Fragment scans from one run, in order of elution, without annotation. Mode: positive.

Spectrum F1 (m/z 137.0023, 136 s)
{77.987, 23}
{86.001, 30}
{86.993, 66}
{87.992, 6}
{95.009, 100}
{95.981, 9}
{95.999, 45}
{104.014, 41}
{116.007, 15}
{125.012, 9}

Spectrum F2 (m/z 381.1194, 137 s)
{82.041, 6}
{91.056, 7}
{119.044, 7}
{125.059, 7}
{137.060, 6}
{140.047, 10}
{153.053, 15}
{171.067, 11}
{181.051, 100}
{182.053, 19}

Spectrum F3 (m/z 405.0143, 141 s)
{134.955, 71}
{139.039, 48}
{151.039, 72}
{152.964, 85}
{225.074, 35}
{265.972, 40}
{267.977, 34}
{283.004, 89}
{283.977, 100}
{345.014, 96}

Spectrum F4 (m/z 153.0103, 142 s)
{78.999, 44}
{79.018, 24}
{88.993, 19}
{97.008, 100}
{101.013, 72}
{108.989, 19}
{110.018, 22}
{139.002, 45}
{141.018, 53}
{141.988, 48}

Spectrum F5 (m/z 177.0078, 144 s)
{86.003, 44}
{95.009, 100}
{96.007, 45}
{104.015, 44}
{105.011, 12}
{116.006, 29}
{117.004, 19}
{125.012, 15}
{126.011, 12}
{147.005, 18}

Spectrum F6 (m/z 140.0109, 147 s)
{78.997, 63}
{80.992, 46}
{97.007, 89}
{99.002, 30}
{107.002, 28}
{111.009, 31}
{112.997, 35}
{117.016, 70}
{124.963, 100}
{125.961, 36}

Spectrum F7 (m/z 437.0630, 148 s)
{158.997, 83}
{177.006, 55}
{181.000, 57}
{237.010, 93}
{243.013, 61}
{267.017, 66}
{285.027, 72}
{317.055, 87}
{359.047, 100}
{377.056, 57}

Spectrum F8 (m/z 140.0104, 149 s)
{80.990, 35}
{90.987, 16}
{97.007, 100}
{99.003, 76}
{101.994, 12}
{106.962, 12}
{110.012, 14}
{111.007, 12}
{117.013, 12}
{124.962, 24}

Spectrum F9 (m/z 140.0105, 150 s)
{78.997, 56}
{79.012, 20}
{90.987, 28}
{97.008, 100}
{99.003, 25}
{119.012, 45}
{122.971, 18}
{124.962, 28}
{125.957, 16}
{132.019, 16}

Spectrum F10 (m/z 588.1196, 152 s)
{285.075, 53}
{298.032, 57}
{306.047, 16}
{307.041, 37}
{313.057, 48}
{322.055, 13}
{345.029, 21}
{363.039, 15}
{446.085, 100}
{447.093, 12}

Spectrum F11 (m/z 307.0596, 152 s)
{74.924, 33}
{106.981, 8}
{171.913, 9}
{183.893, 12}
{188.960, 11}
{217.018, 16}
{229.942, 9}
{263.087, 9}
{292.029, 24}
{307.060, 100}

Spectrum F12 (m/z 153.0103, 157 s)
{74.930, 13}
{78.997, 19}
{88.994, 14}
{90.949, 7}
{97.008, 100}
{118.016, 13}
{122.970, 11}
{123.009, 21}
{140.980, 15}
{141.977, 6}

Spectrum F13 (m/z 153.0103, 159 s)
{74.927, 22}
{78.996, 32}
{79.020, 29}
{97.007, 100}
{101.015, 49}
{110.020, 25}
{115.017, 15}
{118.017, 31}
{123.010, 41}
{140.979, 29}

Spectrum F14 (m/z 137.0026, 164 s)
{77.989, 40}
{86.004, 41}
{86.992, 49}
{87.930, 10}
{95.010, 88}
{95.999, 100}
{99.005, 10}
{104.015, 65}
{116.005, 13}
{125.009, 17}

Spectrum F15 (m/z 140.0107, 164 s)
{78.982, 17}
{87.002, 17}
{87.107, 20}
{97.007, 100}
{99.002, 100}
{110.008, 27}
{122.971, 23}
{124.965, 70}
{125.972, 33}
{127.044, 29}

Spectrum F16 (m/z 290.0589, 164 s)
{79.018, 37}
{161.058, 28}
{167.034, 72}
{175.043, 81}
{177.054, 27}
{189.056, 26}
{225.037, 35}
{226.043, 33}
{245.118, 100}
{255.017, 39}

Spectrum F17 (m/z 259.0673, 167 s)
{79.021, 61}
{81.069, 25}
{181.019, 72}
{199.029, 84}
{204.985, 18}
{205.017, 40}
{217.040, 90}
{223.031, 64}
{241.002, 68}
{241.041, 100}

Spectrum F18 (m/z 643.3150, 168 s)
{79.020, 95}
{305.191, 26}
{323.202, 100}
{324.204, 20}
{341.212, 56}
{351.196, 45}
{359.223, 66}
{369.210, 68}
{387.216, 70}
{405.233, 35}

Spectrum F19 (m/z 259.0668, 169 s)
{79.019, 100}
{81.068, 50}
{119.952, 39}
{136.953, 55}
{142.062, 55}
{181.021, 42}
{198.953, 42}
{222.997, 63}
{241.004, 79}
{241.036, 84}

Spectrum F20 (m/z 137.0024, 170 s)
{77.989, 63}
{80.029, 10}
{86.005, 38}
{86.990, 57}
{95.010, 64}
{95.999, 100}
{97.004, 16}
{104.015, 65}
{116.006, 15}
{125.012, 21}

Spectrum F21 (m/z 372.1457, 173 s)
{105.070, 40}
{110.971, 34}
{152.990, 92}
{163.022, 26}
{203.021, 36}
{245.098, 28}
{250.974, 29}
{285.124, 28}
{333.145, 28}
{342.143, 100}

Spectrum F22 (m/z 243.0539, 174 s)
{79.021, 90}
{95.086, 38}
{134.978, 30}
{181.016, 94}
{189.055, 37}
{199.028, 95}
{217.042, 100}
{223.024, 50}
{233.012, 62}
{241.043, 58}

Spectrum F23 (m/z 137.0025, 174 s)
{76.998, 12}
{77.987, 27}
{86.003, 25}
{86.993, 79}
{93.085, 4}
{95.009, 100}
{95.999, 50}
{104.015, 40}
{116.005, 17}
{125.011, 7}

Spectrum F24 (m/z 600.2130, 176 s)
{123.080, 37}
{303.090, 61}
{319.102, 74}
{321.099, 50}
{339.112, 100}
{347.081, 64}
{365.088, 38}
{383.104, 40}
{455.160, 44}
{455.657, 45}

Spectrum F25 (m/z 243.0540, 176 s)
{79.020, 100}
{81.022, 33}
{84.960, 90}
{152.988, 33}
{157.011, 48}
{181.019, 38}
{199.034, 99}
{205.010, 35}
{216.013, 34}
{217.036, 96}

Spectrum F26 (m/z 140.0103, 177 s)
{78.995, 82}
{80.992, 94}
{87.997, 25}
{88.995, 100}
{95.982, 31}
{96.005, 47}
{97.003, 78}
{117.013, 36}
{124.960, 32}
{125.005, 25}

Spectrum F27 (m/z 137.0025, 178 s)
{77.988, 19}
{86.003, 36}
{86.993, 66}
{87.999, 17}
{95.009, 100}
{95.999, 51}
{97.004, 11}
{104.014, 64}
{116.005, 14}
{116.995, 8}

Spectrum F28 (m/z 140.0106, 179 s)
{78.997, 100}
{80.990, 23}
{97.006, 79}
{99.002, 86}
{101.991, 25}
{104.960, 24}
{107.979, 26}
{124.965, 34}
{125.972, 35}
{127.951, 26}

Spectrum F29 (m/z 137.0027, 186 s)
{77.987, 27}
{86.003, 21}
{86.992, 91}
{95.009, 100}
{95.971, 7}
{95.998, 64}
{97.000, 10}
{104.013, 55}
{116.005, 15}
{125.008, 11}

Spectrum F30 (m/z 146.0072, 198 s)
{86.992, 33}
{90.948, 22}
{95.009, 100}
{95.999, 41}
{100.943, 14}
{104.013, 26}
{105.899, 10}
{108.958, 12}
{117.907, 11}
{134.923, 17}

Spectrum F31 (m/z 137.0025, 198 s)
{77.988, 27}
{86.004, 23}
{86.992, 74}
{88.001, 11}
{95.009, 100}
{95.980, 11}
{95.999, 69}
{104.015, 44}
{116.008, 11}
{125.011, 11}

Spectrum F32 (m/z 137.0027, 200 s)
{77.988, 28}
{86.003, 35}
{86.992, 90}
{95.009, 100}
{95.999, 50}
{97.003, 9}
{104.015, 42}
{116.006, 20}
{118.944, 10}
{125.012, 7}

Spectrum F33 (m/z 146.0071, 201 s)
{77.000, 25}
{77.988, 40}
{86.004, 28}
{86.994, 100}
{87.998, 28}
{89.941, 33}
{95.011, 77}
{104.016, 26}
{116.007, 57}
{134.918, 54}

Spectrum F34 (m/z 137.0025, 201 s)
{77.972, 7}
{77.986, 12}
{86.004, 47}
{86.994, 96}
{90.000, 7}
{95.010, 89}
{95.999, 100}
{104.014, 28}
{116.006, 35}
{125.010, 7}

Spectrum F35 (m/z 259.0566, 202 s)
{157.025, 20}
{166.030, 34}
{169.006, 14}
{175.034, 15}
{180.025, 100}
{189.036, 39}
{208.058, 42}
{210.026, 26}
{210.074, 14}
{238.059, 31}

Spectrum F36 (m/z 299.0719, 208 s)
{79.020, 92}
{95.010, 60}
{116.007, 35}
{125.015, 48}
{181.036, 39}
{191.003, 37}
{203.020, 44}
{211.037, 100}
{220.039, 40}
{284.040, 33}

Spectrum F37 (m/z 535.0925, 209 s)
{341.006, 13}
{363.024, 10}
{379.067, 33}
{381.045, 32}
{397.077, 25}
{456.065, 11}
{457.079, 80}
{458.081, 11}
{475.089, 100}
{476.091, 20}

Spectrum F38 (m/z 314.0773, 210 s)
{79.021, 60}
{166.028, 35}
{175.034, 100}
{180.029, 28}
{189.032, 76}
{210.026, 27}
{218.009, 28}
{223.996, 43}
{226.041, 33}
{245.073, 32}

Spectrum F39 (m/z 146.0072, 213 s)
{86.002, 37}
{86.994, 93}
{87.996, 34}
{88.967, 34}
{95.007, 48}
{95.996, 43}
{97.002, 45}
{104.017, 100}
{108.957, 37}
{116.005, 57}

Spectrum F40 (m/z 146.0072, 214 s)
{71.928, 20}
{86.005, 40}
{86.993, 31}
{90.948, 34}
{95.009, 100}
{95.999, 29}
{100.945, 15}
{104.017, 52}
{134.919, 19}
{136.912, 15}

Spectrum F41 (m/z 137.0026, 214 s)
{76.996, 11}
{86.002, 26}
{86.993, 44}
{87.928, 10}
{95.009, 100}
{95.998, 58}
{104.016, 36}
{107.007, 4}
{108.009, 5}
{116.007, 6}

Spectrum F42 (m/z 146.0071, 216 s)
{77.985, 13}
{86.005, 35}
{86.992, 46}
{90.950, 16}
{95.010, 100}
{104.016, 15}
{106.999, 14}
{109.962, 17}
{125.012, 22}
{134.924, 24}

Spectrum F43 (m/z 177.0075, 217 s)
{86.003, 33}
{86.995, 22}
{95.009, 100}
{96.005, 41}
{97.002, 9}
{104.015, 40}
{108.996, 9}
{116.007, 42}
{117.005, 26}
{117.999, 12}

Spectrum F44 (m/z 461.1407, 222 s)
{79.020, 100}
{123.045, 75}
{191.108, 34}
{363.097, 42}
{364.099, 38}
{381.099, 32}
{383.124, 33}
{399.111, 43}
{400.113, 44}
{417.112, 32}

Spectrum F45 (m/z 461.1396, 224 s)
{79.020, 98}
{123.045, 100}
{147.044, 36}
{248.051, 28}
{269.080, 43}
{330.039, 32}
{355.105, 30}
{364.097, 73}
{381.101, 60}
{399.114, 90}

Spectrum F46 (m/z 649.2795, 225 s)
{123.044, 82}
{191.105, 64}
{201.092, 15}
{243.059, 22}
{257.083, 34}
{269.081, 100}
{325.146, 31}
{379.121, 35}
{447.182, 46}
{593.220, 22}

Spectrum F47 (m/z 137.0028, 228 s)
{77.989, 9}
{86.003, 20}
{86.993, 100}
{95.009, 96}
{96.000, 59}
{102.954, 17}
{104.013, 55}
{105.004, 19}
{116.001, 8}
{116.995, 11}

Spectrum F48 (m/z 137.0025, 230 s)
{73.981, 6}
{76.998, 12}
{77.987, 16}
{85.999, 24}
{86.994, 56}
{95.009, 100}
{95.999, 73}
{104.014, 46}
{105.023, 7}
{116.008, 16}

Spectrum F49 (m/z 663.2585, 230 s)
{123.044, 100}
{189.093, 36}
{191.106, 32}
{267.065, 20}
{321.110, 26}
{323.127, 24}
{443.158, 27}
{607.195, 24}
{647.267, 22}
{663.264, 97}

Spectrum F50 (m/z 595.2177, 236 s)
{167.033, 47}
{257.044, 28}
{299.093, 30}
{325.107, 35}
{367.122, 26}
{367.156, 34}
{385.165, 65}
{409.165, 45}
{427.179, 100}
{577.208, 25}

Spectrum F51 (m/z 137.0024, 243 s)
{77.985, 17}
{78.986, 14}
{79.023, 10}
{86.002, 31}
{86.993, 100}
{95.008, 47}
{95.997, 65}
{96.944, 19}
{104.015, 51}
{116.007, 34}

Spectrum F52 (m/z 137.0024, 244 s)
{71.006, 13}
{77.991, 10}
{86.002, 53}
{86.992, 97}
{87.037, 11}
{95.009, 100}
{95.997, 66}
{104.014, 64}
{115.998, 21}
{125.012, 9}

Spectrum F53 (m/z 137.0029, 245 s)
{86.005, 20}
{86.993, 62}
{90.001, 10}
{95.009, 69}
{95.999, 100}
{100.003, 8}
{104.015, 60}
{116.006, 27}
{125.011, 10}
{127.000, 11}

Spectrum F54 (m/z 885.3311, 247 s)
{167.035, 100}
{427.181, 36}
{452.188, 31}
{465.225, 43}
{507.242, 77}
{531.240, 30}
{675.299, 38}
{699.277, 33}
{867.315, 69}
{885.329, 45}

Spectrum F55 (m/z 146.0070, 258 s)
{70.956, 15}
{76.996, 25}
{77.989, 42}
{82.990, 23}
{86.002, 14}
{86.990, 25}
{95.010, 100}
{96.002, 25}
{104.014, 65}
{116.964, 15}

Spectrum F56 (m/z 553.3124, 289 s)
{91.057, 5}
{223.066, 7}
{251.047, 100}
{307.109, 54}
{308.118, 11}
{363.172, 86}
{364.177, 14}
{419.239, 46}
{420.245, 14}
{475.301, 29}

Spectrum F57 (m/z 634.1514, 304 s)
{131.085, 1}
{224.058, 1}
{228.042, 2}
{233.016, 1}
{299.075, 2}
{358.071, 1}
{476.195, 1}
{602.693, 1}
{620.461, 1}
{634.155, 100}

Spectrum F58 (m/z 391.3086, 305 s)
{75.026, 4}
{79.020, 12}
{95.015, 5}
{97.026, 4}
{99.058, 2}
{114.079, 1}
{118.072, 2}
{142.039, 1}
{335.348, 1}
{391.308, 100}

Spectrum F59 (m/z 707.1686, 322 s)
{91.057, 1}
{225.050, 2}
{225.065, 2}
{227.040, 2}
{285.011, 1}
{287.016, 1}
{357.072, 1}
{371.159, 1}
{374.094, 1}
{707.173, 100}

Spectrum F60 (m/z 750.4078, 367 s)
{331.145, 2}
{387.210, 5}
{653.336, 2}
{693.356, 14}
{694.354, 3}
{695.363, 4}
{709.385, 100}
{710.389, 31}
{711.387, 25}
{712.385, 2}

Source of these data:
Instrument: Maxis II HD Bruker q-TOF
Run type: standard
Title: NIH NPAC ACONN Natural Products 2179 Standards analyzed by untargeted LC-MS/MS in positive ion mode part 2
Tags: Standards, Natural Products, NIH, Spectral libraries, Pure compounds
